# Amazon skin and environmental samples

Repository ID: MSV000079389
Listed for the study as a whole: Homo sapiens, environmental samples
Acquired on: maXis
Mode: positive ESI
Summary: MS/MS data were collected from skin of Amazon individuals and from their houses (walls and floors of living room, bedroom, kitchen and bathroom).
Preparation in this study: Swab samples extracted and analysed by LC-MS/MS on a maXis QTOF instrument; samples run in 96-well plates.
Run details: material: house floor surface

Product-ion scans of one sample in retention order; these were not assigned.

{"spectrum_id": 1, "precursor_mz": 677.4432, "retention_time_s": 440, "msms": [[137.0970,5],[195.1435,4],[206.1104,4],[228.1352,4],[265.1924,5],[369.2638,5],[382.3260,4],[401.2124,6],[491.3476,4],[662.4565,5],[675.4019,6],[675.4484,11],[675.5042,8],[677.4430,100]]}

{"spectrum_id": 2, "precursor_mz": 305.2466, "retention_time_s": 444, "msms": [[91.0520,51],[95.0871,37],[123.1177,93],[125.1340,42],[151.0023,39],[193.1216,53],[203.1835,52],[248.1679,37],[257.2249,86],[258.2229,55],[259.2399,53],[272.7801,40],[303.2295,52],[305.2431,100]]}

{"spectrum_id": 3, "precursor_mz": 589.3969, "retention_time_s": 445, "msms": [[99.0414,3],[202.0891,3],[256.2604,6],[277.1924,4],[331.2060,3],[409.3465,38],[410.3508,14],[543.3804,3],[555.3665,3],[572.4130,3],[575.3610,4],[586.4070,5],[587.3974,10],[589.3924,100]]}

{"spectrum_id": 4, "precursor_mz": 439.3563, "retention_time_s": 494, "msms": [[83.0865,23],[133.1016,24],[173.1310,25],[183.0966,18],[192.1861,21],[215.1806,20],[217.1970,24],[233.1547,20],[269.2269,18],[326.2482,20],[421.3491,36],[422.3539,26],[437.3413,29],[439.3531,100]]}

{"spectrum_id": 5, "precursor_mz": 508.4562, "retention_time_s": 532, "msms": [[85.1040,3],[89.0590,17],[97.1001,4],[133.0847,32],[134.0887,4],[177.1108,7],[223.1287,5],[239.1492,15],[341.3449,7],[491.4315,100],[492.4337,36],[493.4398,6],[506.3890,3],[508.4549,23]]}

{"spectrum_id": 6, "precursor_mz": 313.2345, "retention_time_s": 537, "msms": [[85.0974,4],[99.1186,8],[121.0712,5],[131.0878,5],[139.1355,5],[155.1766,4],[156.9823,4],[161.1090,5],[209.1301,5],[213.1656,4],[254.1384,6],[273.1646,5],[295.1819,4],[313.2347,100]]}

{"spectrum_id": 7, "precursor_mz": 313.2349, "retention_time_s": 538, "msms": [[123.0788,3],[133.0686,4],[137.0958,4],[149.0253,3],[151.1100,3],[153.0886,3],[156.8030,3],[211.1271,3],[215.1760,5],[238.1309,3],[293.2144,4],[311.1913,4],[311.2641,5],[313.2364,100]]}

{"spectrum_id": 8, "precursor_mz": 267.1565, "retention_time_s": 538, "msms": [[87.0432,4],[101.0576,4],[133.1030,5],[149.0932,4],[154.0963,4],[155.0454,4],[172.0959,26],[186.1126,13],[194.0789,4],[207.1138,4],[208.0877,4],[221.0805,5],[257.1581,4],[267.1562,100]]}

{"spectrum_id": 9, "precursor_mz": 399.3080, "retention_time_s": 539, "msms": [[99.0830,5],[101.0958,5],[111.0606,4],[129.0516,4],[131.0581,5],[155.0652,4],[199.0877,5],[200.0791,5],[273.2533,5],[299.1491,4],[380.3051,5],[397.3457,4],[397.3796,5],[399.3078,100]]}

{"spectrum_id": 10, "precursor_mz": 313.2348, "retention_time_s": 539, "msms": [[165.0848,5],[165.1308,6],[170.0540,5],[181.1248,5],[195.0688,5],[221.0538,5],[225.0472,5],[241.2764,5],[257.1994,5],[291.1346,7],[294.1989,8],[296.2005,6],[311.1862,5],[313.2347,100]]}

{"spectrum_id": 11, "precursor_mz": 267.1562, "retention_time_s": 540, "msms": [[87.0413,4],[101.0623,11],[121.0668,6],[141.1169,4],[172.0970,17],[173.1008,4],[186.1120,11],[205.1956,4],[208.0962,5],[226.1401,4],[249.1486,6],[251.1647,4],[265.1607,6],[267.1573,100]]}

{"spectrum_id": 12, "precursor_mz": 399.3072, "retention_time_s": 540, "msms": [[143.0078,6],[151.0170,6],[157.1043,5],[170.0955,4],[295.2381,4],[299.1624,6],[300.1655,4],[314.1361,6],[347.8229,5],[353.2721,4],[397.2932,7],[397.3271,5],[397.3344,5],[399.3093,100]]}

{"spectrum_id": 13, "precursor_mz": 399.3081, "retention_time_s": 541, "msms": [[97.1011,4],[101.0957,5],[123.1185,5],[152.1503,4],[163.0984,4],[169.1220,4],[189.1584,4],[199.0698,6],[209.1202,4],[254.1098,4],[299.1487,4],[299.2765,4],[397.2817,6],[399.3054,100]]}

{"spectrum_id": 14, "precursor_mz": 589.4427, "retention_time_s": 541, "msms": [[117.0913,6],[161.1367,5],[181.0855,5],[186.1193,5],[269.2468,9],[277.1382,5],[313.2324,6],[333.1963,6],[337.1601,5],[462.6755,5],[521.3290,7],[586.0441,6],[587.4314,13],[589.4420,100]]}

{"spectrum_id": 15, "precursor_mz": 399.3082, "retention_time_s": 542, "msms": [[85.1030,4],[93.0683,4],[115.0706,4],[177.1577,4],[204.1860,4],[207.1397,4],[249.1871,4],[299.1604,6],[355.3043,4],[379.2196,4],[389.7130,5],[397.3596,4],[397.3885,4],[399.3066,100]]}

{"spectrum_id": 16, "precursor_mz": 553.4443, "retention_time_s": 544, "msms": [[97.1003,6],[271.0692,5],[298.3488,6],[313.2224,5],[327.2122,23],[328.2122,8],[355.2482,5],[536.4638,5],[550.6292,18],[551.3640,7],[551.4146,14],[551.6299,16],[551.8575,5],[553.4437,100]]}

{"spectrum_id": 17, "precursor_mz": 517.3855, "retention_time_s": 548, "msms": [[89.0561,10],[109.0647,10],[195.1374,20],[233.1132,48],[235.1313,22],[270.2166,11],[351.2166,10],[374.2112,9],[433.2968,10],[462.3681,10],[514.4170,14],[515.3599,12],[515.4073,22],[517.3820,100]]}

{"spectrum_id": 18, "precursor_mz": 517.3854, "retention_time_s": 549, "msms": [[123.0414,14],[124.0831,21],[221.0806,14],[233.1144,58],[235.1273,43],[236.1258,15],[243.1547,16],[247.0233,14],[281.1374,15],[380.3121,15],[514.4125,25],[515.3503,15],[515.3776,37],[517.3865,100]]}

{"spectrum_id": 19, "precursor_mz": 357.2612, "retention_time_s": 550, "msms": [[171.1135,3],[172.0927,4],[231.1604,4],[239.1474,3],[259.1673,3],[292.2281,3],[307.1914,3],[317.1739,4],[325.2081,3],[328.8896,3],[335.1273,4],[355.2378,4],[355.2822,31],[357.2599,100]]}

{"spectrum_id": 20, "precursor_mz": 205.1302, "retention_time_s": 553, "msms": [[96.0376,14],[101.0591,44],[109.0627,17],[130.0837,17],[144.0997,19],[147.0950,16],[149.0206,17],[164.1158,19],[166.1058,14],[179.1266,15],[181.9716,18],[186.0978,19],[191.0390,18],[205.1309,100]]}

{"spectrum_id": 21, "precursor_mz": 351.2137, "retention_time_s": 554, "msms": [[89.0617,20],[112.1149,7],[151.0939,9],[158.9638,7],[176.0639,9],[218.0817,9],[283.1577,7],[293.1771,8],[329.7484,11],[333.1956,16],[334.3140,11],[335.2800,14],[349.1977,25],[351.2140,100]]}

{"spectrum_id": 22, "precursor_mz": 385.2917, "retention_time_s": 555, "msms": [[115.0812,12],[149.1369,11],[196.1031,7],[201.1180,11],[217.0757,8],[230.8944,9],[297.0668,7],[341.1590,7],[351.2125,7],[366.3229,10],[372.2175,8],[383.2133,10],[383.3457,7],[385.2927,100]]}

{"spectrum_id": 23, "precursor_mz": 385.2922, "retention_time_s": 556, "msms": [[97.0728,7],[109.0999,8],[127.1121,6],[145.0645,7],[157.9726,7],[170.9704,6],[171.1160,7],[199.1381,9],[202.1060,8],[291.3076,6],[342.1622,7],[365.2013,7],[383.2812,7],[385.2897,100]]}

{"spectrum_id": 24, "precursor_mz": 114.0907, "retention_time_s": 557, "msms": [[86.0980,12],[114.0912,100]]}

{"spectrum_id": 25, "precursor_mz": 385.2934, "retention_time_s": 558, "msms": [[91.0502,8],[181.0286,11],[201.1633,6],[212.1046,8],[217.0875,8],[221.0805,9],[221.1101,7],[271.2425,8],[286.1159,7],[319.1739,9],[343.2186,8],[383.2746,8],[383.3303,8],[385.2924,100]]}

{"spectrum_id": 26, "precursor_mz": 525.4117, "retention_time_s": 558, "msms": [[175.1392,8],[202.0101,8],[215.1035,8],[229.2209,8],[238.1861,8],[251.1302,8],[254.1067,8],[282.1349,8],[311.2210,13],[481.2375,8],[522.5920,30],[523.4310,27],[523.6028,34],[525.4097,100]]}

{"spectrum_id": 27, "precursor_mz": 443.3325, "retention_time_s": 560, "msms": [[133.0823,7],[177.1153,6],[185.0604,8],[197.0731,7],[215.1410,6],[231.2148,8],[280.1947,7],[331.3059,8],[410.2751,8],[425.3771,7],[441.1866,9],[441.3153,8],[441.3707,8],[443.3351,100]]}

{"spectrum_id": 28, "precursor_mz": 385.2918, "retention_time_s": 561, "msms": [[101.0738,6],[111.0795,7],[228.0755,6],[275.1626,7],[279.1541,7],[339.1645,6],[340.3078,6],[340.8654,6],[349.2110,7],[368.1499,7],[383.2096,8],[383.2713,6],[383.3136,7],[385.2931,100]]}

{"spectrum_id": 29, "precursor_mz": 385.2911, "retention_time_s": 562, "msms": [[108.0705,13],[123.1231,13],[143.1079,10],[154.1014,10],[162.9108,11],[168.1026,10],[175.0946,11],[177.9897,14],[228.1839,10],[281.0376,9],[368.2513,10],[383.2118,12],[383.3132,14],[385.2924,100]]}

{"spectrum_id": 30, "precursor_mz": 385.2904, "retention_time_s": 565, "msms": [[151.0953,7],[215.0594,9],[217.1051,9],[218.0904,8],[240.0861,6],[243.0214,6],[251.1239,9],[277.1416,6],[331.1867,8],[365.3573,7],[382.9296,6],[383.2950,21],[383.3076,17],[385.2932,100]]}

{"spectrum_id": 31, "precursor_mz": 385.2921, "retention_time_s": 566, "msms": [[140.0681,9],[172.1138,7],[191.0747,7],[247.1141,7],[256.1297,7],[258.8956,12],[296.2318,7],[316.2048,7],[346.2310,10],[352.2309,12],[368.3505,8],[383.2806,14],[383.4553,8],[385.2936,100]]}

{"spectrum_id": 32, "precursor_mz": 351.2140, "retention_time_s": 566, "msms": [[89.0599,22],[90.0646,10],[133.0825,13],[151.1005,12],[205.1361,10],[209.0958,10],[217.0906,11],[281.1176,11],[334.2039,10],[335.2787,23],[337.0812,11],[348.2537,11],[349.1955,57],[351.2135,100]]}

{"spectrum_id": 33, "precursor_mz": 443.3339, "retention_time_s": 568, "msms": [[130.0972,8],[165.1156,6],[176.0587,7],[202.1127,7],[204.1292,7],[213.1600,7],[219.0957,6],[241.1408,6],[243.0989,6],[387.2327,7],[441.2076,6],[441.3503,13],[441.4749,9],[443.3351,100]]}

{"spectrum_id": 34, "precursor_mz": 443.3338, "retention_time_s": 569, "msms": [[107.0580,8],[112.0875,10],[133.0892,9],[175.1366,9],[189.1120,9],[263.1963,9],[286.1328,9],[288.1372,10],[300.1830,8],[301.2862,8],[384.3720,10],[423.3155,10],[436.8753,10],[443.3348,100]]}

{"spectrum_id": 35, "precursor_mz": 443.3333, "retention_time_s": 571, "msms": [[124.0844,8],[125.0986,9],[177.1127,7],[188.0964,7],[217.2018,8],[254.1132,7],[255.0997,8],[287.1493,7],[318.2406,7],[384.3860,7],[425.3509,8],[426.3683,8],[441.3408,11],[443.3348,100]]}

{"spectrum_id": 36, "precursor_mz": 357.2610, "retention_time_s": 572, "msms": [[127.1100,3],[190.9152,3],[196.9728,4],[256.1390,3],[265.1415,3],[292.0344,4],[307.1706,4],[311.1941,3],[317.2200,4],[328.2122,3],[331.2301,3],[338.3336,3],[355.2823,45],[357.2623,100]]}

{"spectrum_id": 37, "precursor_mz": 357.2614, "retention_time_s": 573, "msms": [[90.9744,4],[133.1008,4],[189.0493,5],[233.1569,3],[261.1075,4],[289.0764,4],[297.1632,5],[311.2295,4],[313.2142,3],[320.1589,4],[338.3378,3],[353.9905,4],[355.2823,38],[357.2610,100]]}

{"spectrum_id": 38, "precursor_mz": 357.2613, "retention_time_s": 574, "msms": [[101.0740,3],[127.1281,3],[156.1343,3],[157.0922,3],[191.0721,3],[255.1795,3],[281.1312,3],[289.1543,3],[291.1930,3],[311.1385,3],[311.2261,3],[355.2374,3],[355.2809,38],[357.2623,100]]}

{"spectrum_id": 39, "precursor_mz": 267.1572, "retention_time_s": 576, "msms": [[87.0468,7],[88.0461,4],[101.0584,7],[102.0618,5],[163.1090,4],[165.1236,6],[172.0963,16],[179.8807,5],[186.1120,26],[187.1126,10],[208.0928,10],[249.1484,14],[250.1438,8],[267.1569,100]]}

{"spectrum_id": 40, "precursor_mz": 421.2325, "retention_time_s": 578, "msms": [[97.0691,31],[125.0988,19],[138.1035,21],[146.9816,46],[166.1239,22],[195.1054,19],[201.0509,24],[203.0403,35],[221.0510,27],[321.1418,33],[322.1524,24],[359.2129,19],[419.2712,30],[421.2359,100]]}

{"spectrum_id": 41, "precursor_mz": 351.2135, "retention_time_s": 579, "msms": [[87.0433,6],[101.0619,7],[133.0893,7],[195.1231,7],[202.1487,7],[223.0924,7],[291.1248,6],[307.1812,7],[331.1905,8],[333.2051,7],[333.3044,13],[335.2711,9],[349.1980,40],[351.2121,100]]}

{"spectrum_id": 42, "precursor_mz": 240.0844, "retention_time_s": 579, "msms": [[87.0452,18],[138.0893,20],[158.0816,50],[172.0960,100],[172.1372,31],[173.0853,16],[173.1062,20],[180.0595,27],[181.0849,14],[193.0916,22],[194.0735,16],[198.1605,23],[221.1458,7],[240.0837,61]]}

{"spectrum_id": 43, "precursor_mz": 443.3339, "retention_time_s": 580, "msms": [[128.0712,6],[133.0847,6],[161.0208,5],[167.1373,5],[172.0954,5],[190.1086,5],[206.0739,5],[241.1470,5],[284.1690,4],[305.1809,5],[381.2122,4],[399.2542,5],[409.2412,6],[443.3323,100]]}

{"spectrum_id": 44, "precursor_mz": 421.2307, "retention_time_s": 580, "msms": [[184.8902,51],[190.0866,35],[195.1205,39],[213.1640,34],[221.0526,33],[257.2380,44],[284.9739,37],[293.2452,36],[321.1424,100],[349.3563,34],[354.0764,40],[405.3775,34],[419.2588,42],[419.3247,40]]}

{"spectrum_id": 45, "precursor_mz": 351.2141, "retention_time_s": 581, "msms": [[89.0599,19],[122.0731,10],[151.0902,11],[195.1219,13],[207.1370,11],[226.9454,9],[244.0641,10],[251.1179,9],[254.0912,9],[322.0648,9],[333.3034,13],[335.2817,19],[349.1968,32],[351.2144,100]]}

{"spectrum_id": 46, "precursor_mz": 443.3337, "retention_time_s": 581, "msms": [[123.0922,5],[145.0982,5],[153.1232,6],[168.0614,5],[172.0929,5],[189.1751,5],[237.0770,5],[242.9225,4],[254.1165,5],[299.1674,4],[309.1671,5],[332.3168,6],[407.2491,6],[443.3325,100]]}

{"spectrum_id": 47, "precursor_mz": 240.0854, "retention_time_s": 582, "msms": [[86.0575,17],[96.0941,24],[123.1121,18],[156.0647,22],[158.0813,20],[172.0960,100],[173.1019,38],[173.1220,16],[180.0677,16],[180.1099,17],[194.0708,22],[195.0969,18],[222.0870,21],[240.0834,85]]}

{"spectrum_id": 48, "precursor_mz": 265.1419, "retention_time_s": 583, "msms": [[149.0983,14],[163.0784,21],[165.1132,14],[182.1513,16],[186.1142,26],[196.0143,18],[203.1450,20],[205.1219,24],[207.1284,14],[208.0364,20],[249.1442,31],[249.2501,16],[251.0990,15],[265.1410,100]]}

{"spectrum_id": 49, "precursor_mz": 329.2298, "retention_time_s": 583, "msms": [[101.0717,15],[165.1259,12],[173.0932,12],[203.0288,16],[209.1447,13],[211.1650,17],[217.1581,16],[226.1853,13],[251.1967,12],[288.0531,13],[293.1671,13],[293.2046,12],[327.2531,32],[329.2300,100]]}

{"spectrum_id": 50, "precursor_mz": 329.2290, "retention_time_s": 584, "msms": [[107.0850,18],[149.0984,13],[159.1120,17],[162.0848,16],[165.1261,14],[192.0710,20],[228.1782,16],[259.0975,14],[263.8972,18],[271.0271,16],[295.1778,16],[327.2052,14],[327.2500,53],[329.2288,100]]}

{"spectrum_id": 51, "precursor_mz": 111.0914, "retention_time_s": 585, "msms": [[94.0665,12],[111.0919,100]]}

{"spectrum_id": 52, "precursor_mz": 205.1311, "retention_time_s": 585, "msms": [[132.0937,27],[138.0942,19],[144.1036,23],[146.0747,22],[147.0880,18],[148.9795,22],[164.0727,19],[164.1160,23],[164.9039,33],[165.1082,19],[178.1198,36],[188.1105,21],[192.0848,21],[205.1311,100]]}

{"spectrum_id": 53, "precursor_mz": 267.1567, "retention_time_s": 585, "msms": [[101.0589,7],[133.9716,4],[172.0964,19],[183.0945,4],[185.1176,4],[186.1140,36],[187.1172,4],[194.0795,4],[208.0900,6],[226.0809,4],[249.1507,7],[251.1212,4],[251.1496,4],[267.1564,100]]}

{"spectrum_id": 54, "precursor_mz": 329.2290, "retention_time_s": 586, "msms": [[86.0908,17],[97.0730,21],[132.9863,19],[135.1223,20],[149.0984,20],[156.1070,16],[173.1064,17],[184.1127,17],[193.1553,20],[259.1710,17],[289.1509,22],[327.2205,16],[327.2512,28],[329.2314,100]]}

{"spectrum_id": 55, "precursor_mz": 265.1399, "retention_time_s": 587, "msms": [[126.0832,12],[136.0665,10],[165.0644,11],[167.1012,10],[168.1101,10],[173.0904,10],[197.1122,9],[198.0735,9],[205.0447,9],[206.1422,11],[207.1338,11],[219.1662,7],[249.1434,17],[265.1417,100]]}

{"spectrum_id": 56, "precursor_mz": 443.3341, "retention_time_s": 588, "msms": [[101.0638,15],[182.0867,12],[184.8846,11],[191.0086,9],[195.0994,11],[318.1340,11],[359.1782,13],[371.2326,13],[383.1941,10],[427.2429,10],[438.1809,11],[441.3017,21],[441.3565,17],[443.3353,100]]}

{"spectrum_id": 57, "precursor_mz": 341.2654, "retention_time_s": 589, "msms": [[107.9690,15],[133.0845,16],[135.0087,11],[160.0960,19],[186.1029,14],[203.0623,13],[205.0815,10],[206.8791,10],[284.2992,10],[299.1605,13],[313.2064,11],[320.1147,11],[325.2364,11],[341.2661,100]]}

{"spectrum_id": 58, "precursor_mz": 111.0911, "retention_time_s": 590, "msms": [[110.0721,29],[110.1010,13],[111.0124,9],[111.0630,10],[111.0910,100]]}

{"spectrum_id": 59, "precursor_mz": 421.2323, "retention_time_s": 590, "msms": [[109.1040,12],[121.9652,9],[129.1012,8],[148.9791,8],[154.0739,9],[184.9845,12],[203.0517,12],[222.0628,10],[321.1366,14],[351.0461,9],[365.1974,8],[419.2075,10],[419.2406,20],[421.2310,100]]}

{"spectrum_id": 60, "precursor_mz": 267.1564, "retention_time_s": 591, "msms": [[85.1048,3],[87.0457,4],[88.0459,3],[101.0625,3],[125.0919,3],[172.0976,22],[186.1122,39],[187.1134,9],[199.0036,3],[207.0938,3],[209.0812,3],[233.0686,4],[249.1478,5],[267.1570,100]]}

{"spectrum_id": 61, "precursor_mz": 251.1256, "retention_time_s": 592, "msms": [[86.0556,16],[87.0422,21],[123.1141,14],[150.0878,11],[155.0850,18],[173.1349,13],[175.1102,13],[177.1577,16],[180.1150,18],[192.1478,19],[206.9680,13],[210.1635,13],[233.1566,17],[251.1289,100]]}

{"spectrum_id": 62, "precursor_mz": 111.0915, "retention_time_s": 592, "msms": [[110.0738,36],[111.0557,25],[111.0620,8],[111.0677,18],[111.0912,100]]}

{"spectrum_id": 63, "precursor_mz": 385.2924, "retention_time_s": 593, "msms": [[87.0915,6],[165.0900,7],[174.0228,6],[182.0546,6],[191.0662,5],[205.1046,5],[213.1280,9],[323.3323,6],[338.3451,5],[341.2878,6],[383.2098,7],[383.2715,10],[383.3172,6],[385.2920,100]]}

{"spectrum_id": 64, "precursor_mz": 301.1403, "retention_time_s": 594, "msms": [[90.9769,17],[200.0902,14],[203.1162,19],[229.1576,16],[232.1030,14],[240.1259,18],[255.1375,14],[258.1759,12],[265.1541,15],[267.1650,16],[285.1077,13],[285.1782,14],[299.2182,14],[301.1438,100]]}

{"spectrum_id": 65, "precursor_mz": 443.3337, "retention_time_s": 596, "msms": [[85.1049,21],[91.0521,17],[101.0959,19],[183.1373,21],[241.0514,18],[247.2047,16],[297.1769,18],[356.3020,18],[357.1807,17],[359.1823,17],[361.3218,17],[441.2781,17],[441.3489,20],[443.3337,100]]}

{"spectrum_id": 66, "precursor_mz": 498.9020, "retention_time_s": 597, "msms": [[89.0581,23],[90.9757,43],[158.9648,83],[186.1209,23],[226.9501,100],[266.1366,25],[267.1524,30],[268.1166,37],[268.1538,33],[295.1448,28],[315.2112,24],[362.9276,40],[482.4252,24],[495.8484,23]]}

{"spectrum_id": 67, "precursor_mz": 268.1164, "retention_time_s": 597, "msms": [[101.0611,19],[111.1153,16],[126.0656,18],[151.0100,16],[172.0970,31],[174.1044,15],[184.0857,16],[186.1134,57],[187.1130,19],[192.1123,15],[249.1487,25],[252.1303,17],[266.1949,17],[268.1199,100]]}

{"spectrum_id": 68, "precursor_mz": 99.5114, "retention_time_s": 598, "msms": [[79.9971,40],[80.0540,8],[88.0049,30],[89.0022,35],[91.0008,29],[92.9474,18],[97.0077,100],[97.0277,27],[98.0051,77]]}

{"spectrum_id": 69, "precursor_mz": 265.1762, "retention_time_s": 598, "msms": [[107.0718,73],[124.0821,40],[156.0668,28],[165.1134,65],[177.0702,32],[206.1372,58],[207.1224,100],[208.1277,34],[219.0984,33],[220.0529,33],[220.9030,42],[235.8964,31],[249.1460,29],[252.9416,32]]}

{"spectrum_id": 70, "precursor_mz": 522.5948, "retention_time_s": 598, "msms": [[162.0742,12],[172.0952,11],[229.1395,11],[236.0552,11],[258.2078,12],[268.3003,13],[270.3023,11],[271.3307,12],[277.1678,11],[279.0443,11],[298.1436,12],[437.2073,11],[519.3913,13],[522.5988,100]]}

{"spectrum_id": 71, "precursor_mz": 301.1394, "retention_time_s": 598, "msms": [[125.1184,17],[133.0730,21],[177.1654,19],[215.0242,17],[215.1292,22],[227.9673,23],[234.1440,21],[249.1868,17],[253.9037,19],[254.9375,17],[283.1741,21],[290.2024,21],[296.0944,20],[301.1396,100]]}

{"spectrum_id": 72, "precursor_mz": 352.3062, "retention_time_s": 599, "msms": [[117.9675,74],[125.9827,73],[179.1769,73],[189.1528,67],[195.1270,72],[267.0318,62],[295.2397,71],[303.1856,63],[312.2713,69],[331.1899,64],[331.2189,74],[335.2821,100],[338.2532,71],[350.7357,65]]}

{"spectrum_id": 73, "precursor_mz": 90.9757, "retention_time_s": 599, "msms": [[78.9983,12],[79.0165,50],[79.0380,5],[79.9944,14],[88.0038,54],[88.0233,100],[89.0003,38],[89.0222,4],[90.9793,12]]}

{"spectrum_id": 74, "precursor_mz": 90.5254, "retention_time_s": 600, "msms": [[77.9969,10],[78.9550,8],[78.9949,9],[79.0177,31],[79.0754,6],[81.9379,8],[87.0040,31],[88.0036,29],[88.0232,100],[89.0035,18]]}

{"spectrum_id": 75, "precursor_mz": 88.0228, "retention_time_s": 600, "msms": [[76.9330,46],[86.0045,100],[86.0242,58],[88.0215,59]]}

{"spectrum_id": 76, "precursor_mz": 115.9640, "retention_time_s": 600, "msms": [[74.9373,41],[105.9336,43],[110.0133,49],[113.9623,43],[115.9653,100]]}
